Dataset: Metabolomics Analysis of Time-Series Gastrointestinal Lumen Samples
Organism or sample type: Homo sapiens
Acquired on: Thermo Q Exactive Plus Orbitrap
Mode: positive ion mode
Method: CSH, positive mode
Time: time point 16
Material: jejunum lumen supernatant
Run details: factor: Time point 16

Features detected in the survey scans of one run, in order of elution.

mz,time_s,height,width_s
231.124,363,1.9e5,4
796.626,363,1.8e5,4
685.473,363,1.6e5,5
187.642,364,8.0e5,5
191.146,364,8.0e5,4
166.116,364,7.7e5,4
170.122,364,7.6e5,4
177.125,364,7.2e5,6
149.212,364,7.1e5,3
191.392,364,6.3e5,4
187.888,364,6.3e5,5
149.323,364,6.2e5,3
170.368,364,5.5e5,4
251.048,364,5.5e5,4
663.756,364,4.7e5,3
191.397,364,4.6e5,4
772.629,364,4.6e5,3
765.662,364,4.5e5,4
177.376,364,3.6e5,6
648.433,364,3.4e5,3
1356.949,364,3.2e5,4
170.373,364,3.1e5,4
215.026,364,3.0e5,2
152.327,364,2.8e5,4
653.658,364,2.7e5,5
723.512,364,2.7e5,4
149.435,364,2.7e5,4
685.404,364,2.1e5,3
1369.943,364,1.9e5,4
152.438,364,1.9e5,3
191.643,364,1.4e5,4
335.727,364,1.4e5,3
149.763,364,1.4e5,5
750.931,364,1.3e5,4
753.426,364,7.4e5,6
663.768,364,4.3e5,5
764.959,364,1.9e5,4
858.618,364,1.3e5,4
708.854,364,1.2e5,4
639.642,365,1.6e5,7
220.052,366,2.3e5,4
159.027,366,2.0e5,7
142.004,366,4.3e5,17
722.515,366,6.2e5,2
1075.717,366,5.2e5,3
1364.865,366,4.1e5,4
814.681,366,1.8e5,4
171.357,366,1.6e5,2
135.102,367,6.3e5,20
214.071,367,3.1e5,10
604.532,368,1.6e5,4
794.613,368,1.4e5,5
130.162,368,1.3e5,4
424.898,368,2.0e5,14
196.180,368,1.5e5,5
210.059,368,1.5e5,15
450.360,368,1.5e5,6
214.150,369,6.2e5,4
214.066,369,1.5e5,5
158.035,369,1.4e5,7
214.113,369,1.2e5,4
548.506,369,1.3e5,4
139.124,370,7.2e5,7
534.875,370,1.7e5,5
138.128,370,1.7e5,13
278.894,370,1.5e5,6
520.475,370,1.9e5,4
198.197,371,1.3e5,4
214.068,371,1.9e5,3
217.106,371,1.8e5,13
214.116,371,1.7e5,2
196.181,371,1.6e5,5
135.102,372,6.5e5,37
142.160,372,1.4e5,3
196.220,372,1.2e5,2
294.940,372,2.8e5,15
762.604,373,6.6e5,5
214.109,373,2.9e5,13
904.532,373,1.7e5,2
634.543,373,1.3e5,5
488.875,373,1.8e5,14
211.194,373,1.3e5,15
214.030,374,5.6e5,4
214.068,374,2.0e5,6
472.904,375,3.2e5,15
196.181,376,1.6e5,5
214.034,376,7.4e5,8
810.602,376,2.6e5,7
498.903,376,1.2e5,5
568.569,377,5.4e5,6
214.106,377,4.2e5,12
420.887,377,3.0e5,14
803.547,377,2.2e5,15
352.899,377,2.7e5,16
356.911,377,2.6e5,15
430.245,377,1.7e5,5
214.957,377,1.6e5,5
213.229,377,1.5e5,5
252.047,378,1.4e5,3
540.892,379,2.6e5,14
608.879,379,2.1e5,14
598.850,379,1.3e5,3
550.631,379,8.6e5,5
214.113,379,2.5e5,8
196.181,379,1.7e5,11
151.097,380,2.0e5,16
604.532,380,1.3e5,4
196.221,380,1.1e5,11
183.195,381,1.1e5,3
213.229,381,1.8e5,3
214.071,382,3.2e5,10
341.318,382,2.1e5,6
350.255,382,1.9e5,12
422.328,382,1.5e5,5
814.636,382,6.4e5,3
832.509,382,4.8e5,5
449.339,382,3.8e5,8
900.497,382,3.0e5,5
579.537,382,2.5e5,2
450.360,382,1.9e5,4
822.480,382,1.7e5,2
836.617,382,1.7e5,2
397.381,382,1.6e5,2
790.630,382,1.6e5,2
294.244,382,1.5e5,12
810.685,382,1.5e5,4
416.375,382,1.4e5,2
385.381,382,1.2e5,5
180.136,382,1.2e5,2
343.333,383,2.9e5,33
236.168,383,2.0e5,11
968.484,383,1.4e5,4
130.162,383,1.4e5,11
141.139,383,1.2e5,2
214.148,383,7.3e5,23
259.148,383,5.6e5,198
214.068,383,1.8e5,3
908.653,384,1.8e5,4
214.106,384,4.4e5,14
142.004,384,3.8e5,6
383.365,384,1.4e5,5
588.535,384,1.4e5,4
850.678,384,1.2e5,5
214.145,385,5.5e5,9
828.696,385,2.5e5,4
566.553,385,1.4e5,2
943.563,385,1.2e5,2
214.958,385,1.7e5,15
214.113,385,1.4e5,4
334.237,386,1.2e5,4
196.181,387,1.8e5,9
198.197,387,1.4e5,3
197.168,388,1.2e5,27
214.151,388,4.8e5,6
214.117,388,1.4e5,6
214.037,389,3.0e5,3
214.068,389,1.9e5,10
414.870,390,1.1e5,6
969.740,391,1.3e5,3
429.242,391,6.8e5,29
803.547,391,3.5e5,10
198.178,391,3.5e5,46
159.027,392,1.5e5,30
641.514,393,3.3e5,4
252.047,393,1.5e5,7
636.558,393,1.3e5,3
214.035,394,7.1e5,12
315.211,394,1.7e5,15
196.162,394,1.5e5,25
696.652,394,1.3e5,5
642.517,394,1.3e5,5
410.858,394,1.1e5,4
196.182,396,1.5e5,4
142.004,396,3.8e5,20
142.997,396,3.1e5,189
632.562,396,2.5e5,5
211.194,396,1.7e5,3
633.565,396,1.7e5,3
585.503,396,1.6e5,4
258.151,396,1.4e5,24
610.579,396,1.3e5,4
214.071,397,2.8e5,5
866.673,397,2.3e5,5
217.106,397,1.9e5,27
214.031,397,6.5e5,4
186.222,397,1.3e5,14
624.239,397,1.2e5,2
601.477,398,1.2e5,3
840.657,398,3.1e5,5
818.675,398,1.4e5,5
667.693,399,1.6e5,4
565.569,399,8.9e5,5
587.551,399,4.2e5,4
611.630,399,1.4e5,5
198.196,400,1.3e5,3
652.675,400,4.4e5,4
666.690,400,3.6e5,5
198.181,400,3.5e5,4
569.435,400,1.2e5,3
214.035,401,6.7e5,8
610.627,401,4.4e5,4
214.144,401,4.2e5,4
926.545,401,1.2e5,4
553.462,401,1.2e5,3
576.537,401,1.2e5,3
346.882,401,1.4e5,5
948.026,401,1.2e5,5
214.117,402,1.4e5,7
926.043,402,1.3e5,4
774.640,402,1.2e5,6
214.151,402,5.4e5,9
239.226,402,2.0e5,27
138.128,402,1.5e5,10
220.168,403,1.2e5,3
215.106,403,1.2e5,23
180.103,403,1.3e5,6
214.061,404,1.3e5,6
499.453,404,2.2e5,5
198.196,404,1.3e5,4
214.031,405,6.4e5,2
334.237,405,1.3e5,8
173.079,405,1.5e5,3
724.491,405,1.8e5,3
200.193,405,1.5e5,11
414.870,405,1.2e5,4
679.433,406,1.8e5,4
824.662,406,1.6e5,2
972.740,407,1.8e5,5
196.181,407,1.7e5,7
995.724,407,1.1e5,4
159.027,408,1.2e5,13
994.722,408,1.5e5,4
198.197,408,1.4e5,6
784.663,409,3.3e5,5
430.245,409,2.2e5,28
158.191,409,1.8e5,6
788.611,409,1.5e5,4
140.069,409,1.2e5,5
214.113,409,2.1e5,11
805.593,410,5.8e5,4
749.627,410,3.3e5,5
785.667,410,1.9e5,5
214.031,411,6.5e5,9
812.696,411,3.7e5,5
436.329,411,2.0e5,19
291.244,411,1.1e5,2
943.740,412,4.2e5,3
422.883,412,1.2e5,4
142.004,412,3.7e5,7
214.110,412,2.7e5,6
1084.938,412,2.3e5,4
634.607,412,2.2e5,6
620.591,412,2.0e5,5
589.533,412,1.8e5,5
764.577,412,1.6e5,4
294.244,412,1.5e5,5
209.202,412,1.5e5,5
422.328,412,1.4e5,7
198.197,412,1.4e5,4
478.846,412,1.1e5,3
604.569,413,7.5e5,5
499.453,413,2.7e5,6
214.113,413,2.0e5,10
214.064,413,1.7e5,8
180.160,413,1.6e5,4
210.059,413,1.5e5,3
216.081,413,1.3e5,4
150.027,413,2.0e5,8
350.256,413,1.8e5,6
546.833,413,1.2e5,4
575.517,414,5.5e5,6
1083.933,414,2.2e5,3
137.375,414,1.8e5,4
178.123,414,1.3e5,4
137.124,414,4.5e5,5
562.521,414,3.7e5,5
149.060,414,2.9e5,3
137.127,414,2.8e5,5
590.554,414,2.4e5,5
163.113,414,1.8e5,3
144.132,414,1.4e5,5
137.378,414,1.3e5,4
198.178,415,3.0e5,6
822.646,415,2.4e5,6
579.547,415,1.8e5,3
800.664,415,1.7e5,3
205.123,415,1.4e5,3
548.740,415,1.4e5,4
605.572,415,3.1e5,6
142.004,416,3.6e5,8
135.102,416,5.9e5,77
195.187,417,1.2e5,4
130.162,417,1.8e5,12
214.075,417,5.5e5,34
288.923,417,5.3e5,251
449.339,417,2.4e5,12
214.102,418,9.0e5,5
214.110,418,3.4e5,11
591.498,418,3.0e5,4
524.845,418,1.2e5,4
854.672,419,1.8e5,4
139.124,420,7.7e5,67
159.027,420,1.2e5,9
187.127,420,1.3e5,3
638.520,421,8.4e5,4
758.225,421,8.3e5,4
645.622,421,3.9e5,4
1012.824,421,2.5e5,4
621.539,421,2.5e5,3
617.514,421,2.0e5,4
196.160,421,1.6e5,23
1222.100,421,1.2e5,2
687.669,421,1.1e5,3
125.108,422,4.7e5,66
690.533,422,1.2e5,3
198.197,422,1.4e5,6
214.106,423,5.0e5,23
142.004,423,3.7e5,5
596.600,423,2.1e5,5
214.030,423,4.2e5,4
803.547,423,2.4e5,9
354.896,423,1.2e5,9
806.651,424,1.1e5,4
643.530,425,7.8e5,5
196.181,425,1.7e5,5
214.033,425,7.6e5,26
198.178,426,3.1e5,25
638.575,426,2.6e5,5
570.544,426,3.4e5,5
283.265,426,2.2e5,5
592.526,426,1.4e5,4
209.202,426,1.3e5,7
565.589,427,6.9e5,5
659.504,427,2.1e5,5
350.256,427,1.5e5,8
593.620,427,2.0e5,5
494.413,428,2.5e5,71
383.365,428,1.6e5,6
214.146,429,6.9e5,8
436.329,429,2.3e5,8
422.328,429,1.6e5,9
385.381,430,1.2e5,7
297.263,431,1.6e5,7
159.027,431,1.3e5,12
463.450,432,6.3e5,5
927.730,432,2.5e5,5
214.071,433,3.2e5,9
836.663,434,4.0e5,5
220.935,434,2.7e5,174
814.679,434,1.3e5,4
200.193,436,2.0e5,2
803.597,437,4.0e5,5
798.642,437,1.8e5,4
804.549,437,1.8e5,8
698.257,437,1.7e5,4
699.258,437,1.3e5,3
819.571,437,1.3e5,3
826.673,437,1.3e5,3
159.027,437,1.1e5,8
869.692,437,4.3e5,5
846.707,437,2.9e5,5
214.113,437,2.0e5,16
214.064,438,2.1e5,5
214.151,438,5.7e5,4
868.688,438,6.2e5,5
291.244,439,1.1e5,3
215.106,439,1.1e5,9
192.139,440,2.2e5,70
196.180,440,1.8e5,14
213.228,440,1.5e5,11
214.116,440,1.5e5,3
667.573,440,1.2e5,4
593.600,441,5.6e5,5
615.582,441,2.6e5,5
278.895,441,2.0e5,8
196.162,441,1.4e5,13
694.601,441,2.6e5,5
680.705,441,2.3e5,5
671.525,442,4.0e5,4
529.464,442,2.7e5,4
666.569,442,2.5e5,4
694.721,442,2.3e5,5
638.659,442,2.2e5,4
214.075,442,5.6e5,17
616.586,442,1.2e5,2
783.651,443,1.9e5,7
198.197,443,1.5e5,4
210.059,443,1.4e5,9
712.838,443,1.4e5,2
196.181,443,1.8e5,10
804.583,443,1.2e5,3
810.680,444,3.3e5,8
747.610,444,2.3e5,6
220.169,444,1.3e5,3
789.611,445,2.6e5,8
782.648,446,2.8e5,7
803.580,446,2.0e5,7
167.155,446,1.5e5,5
131.163,446,9.0e5,21
852.692,446,2.1e5,5
